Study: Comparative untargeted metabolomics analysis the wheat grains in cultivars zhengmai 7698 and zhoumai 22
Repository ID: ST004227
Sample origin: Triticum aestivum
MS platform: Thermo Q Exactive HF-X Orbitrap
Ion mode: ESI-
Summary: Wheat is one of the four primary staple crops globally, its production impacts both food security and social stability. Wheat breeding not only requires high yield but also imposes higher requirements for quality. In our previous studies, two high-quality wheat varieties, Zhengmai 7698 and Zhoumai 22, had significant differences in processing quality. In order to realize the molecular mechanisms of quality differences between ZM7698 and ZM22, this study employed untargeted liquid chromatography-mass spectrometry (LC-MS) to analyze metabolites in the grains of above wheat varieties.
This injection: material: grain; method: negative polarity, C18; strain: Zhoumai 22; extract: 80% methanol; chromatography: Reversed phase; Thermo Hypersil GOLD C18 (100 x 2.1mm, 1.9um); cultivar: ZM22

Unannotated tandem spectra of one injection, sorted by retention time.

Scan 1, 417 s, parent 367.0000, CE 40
349.244 27
346.993 100
326.993 75
322.249 12
321.322 32
321.249 23
319.001 12
309.214 11
306.988 55
305.252 41
301.007 31
298.998 12
296.998 13
290.989 12
286.998 15
278.987 20
277.255 16
276.992 13
266.988 15
259.002 14
240.993 28
215.159 72
215.132 42
192.160 10

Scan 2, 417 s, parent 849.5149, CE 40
354.851 8
300.989 31
279.237 23
271.232 27
241.014 11
214.245 100
214.220 19
152.997 18
96.970 8
78.959 27

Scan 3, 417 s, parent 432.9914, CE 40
422.881 9
413.000 48
392.992 29
372.989 37
364.987 17
352.992 29
332.996 14
328.989 13
324.993 17
316.986 11
313.239 100
312.994 14
308.999 9
306.985 16
300.988 57
284.976 9
276.993 12
266.990 14
240.990 9
152.996 15
129.092 9
125.878 8
112.985 8
91.040 15
78.958 15

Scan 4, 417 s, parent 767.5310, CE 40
735.970 32
713.754 34
654.426 36
611.824 34
499.783 35
431.003 32
325.111 34
300.986 97
279.236 70
255.236 100
85.029 37

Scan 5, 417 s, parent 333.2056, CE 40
333.206 100
315.199 14
315.160 8
312.997 20
304.987 8
301.009 4
300.976 4
292.990 17
285.000 11
273.000 10
266.986 29
265.147 17
264.993 21
263.130 9
252.992 7
247.173 4
223.134 5
223.097 9
216.992 14
209.006 4
206.991 4
197.002 4
193.087 9
178.994 4
127.077 5
112.984 14
111.045 4
96.960 9

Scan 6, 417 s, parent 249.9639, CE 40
229.993 9
113.988 94
112.985 100

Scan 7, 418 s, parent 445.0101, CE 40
445.005 100
424.997 48
404.996 45
384.992 27
377.199 25
376.988 16
364.993 28
345.006 9
331.194 18
324.996 13
320.998 12
316.988 10
300.999 29
290.990 13
288.994 19
276.992 13
273.152 16
262.129 9
240.989 10
240.934 26
163.008 9
152.997 18
112.985 67
110.976 22
104.954 34
102.956 14
92.995 9
91.116 9

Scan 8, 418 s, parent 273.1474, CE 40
273.148 100
253.018 4
252.993 24
244.985 3
233.006 7
232.987 15
217.122 3
212.998 5
206.988 2
205.159 14
205.010 3
204.991 7
204.972 2
185.003 3
181.015 2
166.993 4
164.997 3
158.982 2
127.911 2
121.066 2
116.995 6
114.088 2
92.996 2

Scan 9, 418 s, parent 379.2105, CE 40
379.210 14
359.000 4
338.994 5
333.205 17
318.988 5
311.223 33
293.211 6
290.992 4
242.943 23
214.962 7
193.084 5
174.955 100
171.102 4
146.960 47
118.965 6

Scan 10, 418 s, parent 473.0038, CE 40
473.002 100
453.005 35
433.004 39
412.996 38
406.997 9
392.988 33
372.993 16
366.992 9
364.989 16
328.988 11
324.992 10
314.988 11
300.983 38
288.994 13
276.992 13
216.991 10
214.270 55
214.244 78

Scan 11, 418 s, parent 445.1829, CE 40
425.002 66
404.994 59
385.001 20
377.201 33
376.994 15
364.993 45
345.000 16
338.993 18
331.194 14
326.990 12
324.994 16
309.210 20
308.916 13
300.998 53
288.991 21
273.150 21
256.159 11
249.000 13
240.934 35
220.095 12
178.950 13
152.996 25
112.985 100
110.976 42
104.954 44
60.986 12

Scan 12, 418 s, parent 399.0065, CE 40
399.001 100
378.992 43
358.992 46
350.990 8
338.994 38
331.195 11
330.988 10
318.988 29
309.989 13
300.994 25
290.985 26
288.992 7
271.001 8
266.988 7
252.992 9
250.995 6
243.178 15
213.853 49
213.826 37
180.991 6
113.092 6
98.873 5

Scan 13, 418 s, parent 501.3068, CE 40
501.314 59
481.000 60
461.000 40
440.996 28
420.996 32
412.994 13
400.996 40
396.464 13
380.996 17
373.705 12
364.987 19
302.992 13
300.987 51
233.044 12
116.995 12
101.024 28
99.044 75
59.922 11
58.045 13
57.033 100
55.957 13

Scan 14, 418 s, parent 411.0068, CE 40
390.997 61
370.991 54
360.108 8
355.825 10
350.995 53
343.254 14
342.990 7
330.988 27
322.994 15
304.989 14
302.992 32
301.010 18
300.970 11
291.245 7
284.998 8
283.002 10
266.992 10
264.994 16
254.989 12
213.814 100
213.788 32
74.965 9
59.888 7
52.044 6

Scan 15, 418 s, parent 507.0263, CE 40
487.005 41
467.004 92
446.998 56
426.991 57
406.991 55
387.006 32
301.016 70
300.975 100
284.978 69
266.990 33
166.925 46
162.172 28
152.997 31
115.923 30
112.986 29

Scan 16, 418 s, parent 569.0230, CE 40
569.022 67
529.016 37
509.012 36
488.998 27
300.981 100
263.819 29
82.071 32
59.069 28
57.034 74

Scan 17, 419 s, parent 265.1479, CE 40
265.148 100
244.988 24
225.000 4
216.989 27
214.192 4
214.167 20
197.004 4
178.992 12
176.996 3
112.986 6
96.959 72

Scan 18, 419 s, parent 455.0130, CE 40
455.007 100
435.005 60
415.001 46
394.993 31
387.260 28
374.996 36
374.943 10
366.987 14
354.987 24
346.995 10
337.878 11
328.988 16
326.990 22
326.831 9
324.993 12
310.991 11
300.998 39
290.987 16
240.992 10
191.986 9
125.085 10
116.996 11
114.990 10
112.986 44
93.945 8
68.995 10
51.905 9

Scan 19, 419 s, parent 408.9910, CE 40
388.995 79
368.989 60
348.996 28
343.942 12
341.270 100
340.992 47
329.003 25
320.999 26
302.991 41
301.008 38
290.990 20
264.992 11
252.992 26
221.024 15
213.189 46
197.157 19
185.157 44
180.991 13
152.997 21
122.083 11
116.996 12
116.893 11
108.993 12
92.113 11

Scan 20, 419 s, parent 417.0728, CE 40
399.063 100
396.989 40
376.995 52
373.241 10
368.061 16
356.988 41
349.207 8
336.996 19
328.986 12
326.990 12
316.986 6
308.999 10
301.011 9
300.975 11
290.984 25
288.993 16
278.991 8
277.186 6
272.997 8
266.990 6
262.998 6
257.746 6
240.991 11
224.998 5
212.934 7
154.015 6
132.989 5
96.960 10

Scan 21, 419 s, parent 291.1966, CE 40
273.188 32
271.008 71
263.167 36
250.993 100
242.987 28
240.988 76
233.157 21
230.989 40
223.001 51
215.267 34
207.007 25
204.989 84
203.014 21
202.995 55
187.000 36
174.955 27
166.993 36
165.130 18
154.994 37
154.974 18
146.961 19
140.997 21
116.996 37
112.986 65
86.986 36

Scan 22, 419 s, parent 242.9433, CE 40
174.955 100
146.960 73
118.965 15

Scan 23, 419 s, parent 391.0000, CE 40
390.996 100
370.990 46
350.985 41
340.982 6
330.988 24
323.228 14
322.994 11
305.215 5
304.988 21
302.985 31
300.981 13
290.992 8
283.003 9
274.203 4
266.989 10
264.991 11
262.995 7
254.990 16
254.928 5
247.828 5
215.007 35
214.980 21
130.104 5
126.947 4
116.996 5
57.963 4

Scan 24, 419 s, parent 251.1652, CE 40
251.165 100
233.159 12
233.136 3
231.009 12
230.990 9
223.171 15
214.263 22
211.001 10
207.178 4
207.140 3
202.995 9
195.141 10
191.013 3
190.995 9
182.989 6
164.997 4
154.994 4
154.814 3
116.996 4
114.989 21
112.985 19
111.978 3
92.996 3

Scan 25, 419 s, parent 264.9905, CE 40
264.989 100
244.982 35
224.999 6
216.989 35
214.010 6
213.984 35
204.993 6
197.004 5
178.992 19
176.997 4
112.986 9
96.959 99

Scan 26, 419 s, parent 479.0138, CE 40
459.003 61
439.008 26
418.991 34
398.996 32
378.991 28
352.990 24
352.099 16
350.993 25
322.388 18
302.988 26
300.971 20
290.990 19
214.055 15
214.022 20
213.982 100
213.947 29
213.910 23
163.062 17
161.814 18
138.927 15

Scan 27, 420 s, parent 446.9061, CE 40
426.999 5
379.210 5
311.227 5
310.936 5
300.986 5
242.943 49
174.955 100
152.995 11
146.960 44
118.966 4
112.985 9
78.958 6

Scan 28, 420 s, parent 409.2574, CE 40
409.259 100
388.996 30
368.989 26
363.256 8
360.988 4
348.998 11
341.270 67
340.988 14
328.990 5
321.001 5
309.000 5
302.992 12
300.994 24
295.265 4
290.990 8
252.992 7
213.918 16
213.892 47
213.185 21
197.156 9
185.154 35
174.878 4
152.997 7
141.129 9
139.113 4
108.991 4
78.959 5
57.034 11

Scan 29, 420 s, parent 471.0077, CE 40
471.010 100
451.002 51
430.996 27
411.002 43
391.004 41
342.991 13
334.994 13
330.997 16
314.990 16
300.984 26
290.244 13
270.763 13
266.991 12
217.109 55
217.083 38
214.996 12
157.190 13
112.986 19
51.947 10

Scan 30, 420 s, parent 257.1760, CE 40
257.176 100
239.165 45
236.999 7
228.992 7
216.989 11
214.767 14
206.987 3
206.964 2
195.175 37
190.993 3
188.999 6
178.992 2
170.989 2
168.991 2
161.004 2
140.996 5
92.995 5
78.975 2
66.054 2

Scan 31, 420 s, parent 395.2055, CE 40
374.998 37
354.997 26
346.997 7
334.997 17
328.987 10
326.993 17
314.993 26
306.985 9
300.975 10
295.004 6
291.199 6
290.989 10
288.993 6
278.990 9
276.993 6
258.918 8
255.058 17
240.995 7
216.225 18
216.198 27
193.085 9
190.995 7
190.928 92
146.938 100
137.097 7
112.985 7
102.948 91
96.960 18

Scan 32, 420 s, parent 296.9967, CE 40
296.996 100
279.200 5
276.989 38
256.983 34
248.995 19
236.998 5
228.988 28
190.993 7
183.012 4
180.991 4
178.993 4
167.035 3
166.925 3
166.910 3
160.978 10
154.831 4
149.010 6
140.996 4
132.981 6
114.864 3
102.957 4
92.927 6

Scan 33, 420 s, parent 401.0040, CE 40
380.995 86
360.999 75
352.992 17
340.992 100
333.211 35
333.000 16
320.996 34
314.990 20
302.989 17
300.991 29
294.984 23
292.988 19
290.990 35
276.993 16
266.990 35
264.992 35
252.990 22
228.994 20
164.952 12
112.986 56
54.024 14

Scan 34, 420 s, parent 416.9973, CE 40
417.002 100
399.062 64
397.000 48
376.994 48
373.242 8
368.061 12
356.989 33
349.205 10
336.996 20
328.989 14
326.990 9
316.987 10
308.998 14
301.225 7
301.002 10
290.991 27
288.992 11
252.989 12
246.066 7
240.992 15
94.121 7

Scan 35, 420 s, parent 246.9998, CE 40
247.000 100
227.014 3
226.993 28
207.006 4
206.987 17
198.999 15
183.010 2
180.990 4
178.992 23
178.963 2
178.948 17
176.997 4
150.953 11
140.995 8
130.992 6
122.959 3
116.928 2
110.975 18
79.956 2

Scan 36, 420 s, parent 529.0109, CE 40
529.014 13
509.010 12
488.999 7
468.999 7
449.002 6
301.002 25
300.964 10
260.167 6
228.995 8
214.128 100
151.915 6
108.989 6
92.996 6
59.013 7

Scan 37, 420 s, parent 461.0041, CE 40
461.008 100
441.000 57
420.989 52
411.665 14
400.993 42
380.989 21
360.998 15
352.987 24
323.155 12
314.990 21
301.001 82
293.955 11
264.993 13
252.722 11
152.996 19
66.937 11

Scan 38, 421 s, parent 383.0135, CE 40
363.000 52
342.991 38
334.995 14
322.997 32
316.987 21
315.254 32
315.202 19
314.992 27
314.242 71
313.243 14
302.992 26
300.979 20
276.995 9
275.264 8
274.997 12
266.990 23
253.980 9
238.996 12
226.997 10
225.919 9
215.044 100
211.001 9
190.994 11
178.964 39
178.950 28
150.954 19
110.975 94
92.995 10

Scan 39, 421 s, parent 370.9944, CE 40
370.990 100
350.994 52
330.989 29
322.997 11
313.241 11
311.226 9
310.998 11
304.988 27
302.984 30
301.006 7
290.989 9
278.756 7
264.992 12
262.994 10
254.986 8
242.989 7
234.914 12
223.028 45
215.053 20
215.013 20
183.176 7
178.993 8
174.957 11
166.926 25
149.010 14
112.985 8
89.042 8
78.958 6

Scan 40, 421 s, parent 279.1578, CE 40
279.158 100
265.144 1
263.130 3
259.001 8
251.166 4
238.993 9
231.137 5
231.008 2
229.123 2
228.990 2
218.986 5
214.759 13
211.170 15
211.000 2
202.994 2
192.991 2
190.995 4
183.138 1
162.033 1
140.999 1
140.000 1
121.029 2
120.961 1
117.035 2
116.996 1
92.995 2
66.934 1

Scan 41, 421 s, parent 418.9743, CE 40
399.002 49
378.992 50
370.995 8
358.998 38
351.218 11
338.994 36
330.985 13
318.983 12
302.989 12
301.000 35
290.989 21
283.268 11
268.988 26
218.986 100
216.992 10
168.988 86
118.992 13

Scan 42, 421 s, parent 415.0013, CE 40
414.996 100
394.993 24
374.997 42
354.989 14
334.993 16
328.988 25
326.992 20
314.991 7
306.989 6
301.019 12
300.979 19
290.990 7
286.996 8
279.157 35
278.919 7
266.987 12
240.991 12
193.937 6
112.986 7

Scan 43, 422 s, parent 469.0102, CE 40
449.003 100
429.000 91
409.001 74
388.987 37
381.002 22
342.984 25
333.210 43
300.999 73
266.989 26
180.974 19
112.986 86
112.978 23
95.019 22
64.064 19

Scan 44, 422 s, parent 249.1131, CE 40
249.117 6
112.985 100

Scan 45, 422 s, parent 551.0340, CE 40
531.001 17
493.438 15
490.998 15
410.993 13
326.993 14
301.016 14
300.981 37
279.161 15
278.918 18
244.919 13
227.883 16
214.957 66
214.931 100
112.914 13

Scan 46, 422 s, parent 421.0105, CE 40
417.256 11
400.993 46
380.988 37
361.000 24
353.239 15
352.986 14
340.989 17
327.143 10
321.001 13
314.990 24
312.994 16
301.011 27
300.970 23
292.987 19
284.934 38
216.945 27
214.006 100
213.980 73
159.011 10
148.956 88
120.962 18
109.066 9
102.935 10
68.995 10

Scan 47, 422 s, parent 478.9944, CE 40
468.154 15
459.004 52
456.503 17
439.006 51
418.991 27
378.992 18
352.988 32
350.995 22
300.957 20
267.205 15
214.019 32
213.983 100
213.942 20
213.879 17
148.957 19
144.180 16
112.985 15

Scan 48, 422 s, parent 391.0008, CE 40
391.001 100
370.989 42
350.996 46
342.985 8
330.990 27
323.189 8
322.996 7
304.990 23
304.954 6
302.992 27
300.993 25
266.989 12
264.993 16
254.988 12
214.996 7
214.753 87
185.131 6

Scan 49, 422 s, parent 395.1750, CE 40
395.173 100
381.163 8
375.001 28
354.995 16
349.206 5
334.999 15
328.989 11
326.991 13
314.993 13
301.006 8
291.199 6
258.919 11
255.059 11
249.112 6
231.101 7
202.994 5
193.086 13
190.928 80
174.957 5
171.104 10
160.977 8
155.108 8
146.938 79
139.113 6
137.097 5
112.985 8
102.948 70
96.960 10

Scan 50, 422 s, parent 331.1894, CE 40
310.991 46
303.197 11
302.989 16
301.011 21
300.970 10
290.991 72
287.203 8
271.002 12
264.993 9
262.998 18
250.995 9
244.987 9
240.992 12
233.119 18
231.104 7
216.992 18
213.802 18
213.777 100
207.102 10
202.994 7
193.087 11
139.113 13
137.098 10
118.993 8
116.996 9
88.048 6
87.045 8

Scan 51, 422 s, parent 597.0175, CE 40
468.167 34
300.993 100
69.968 26
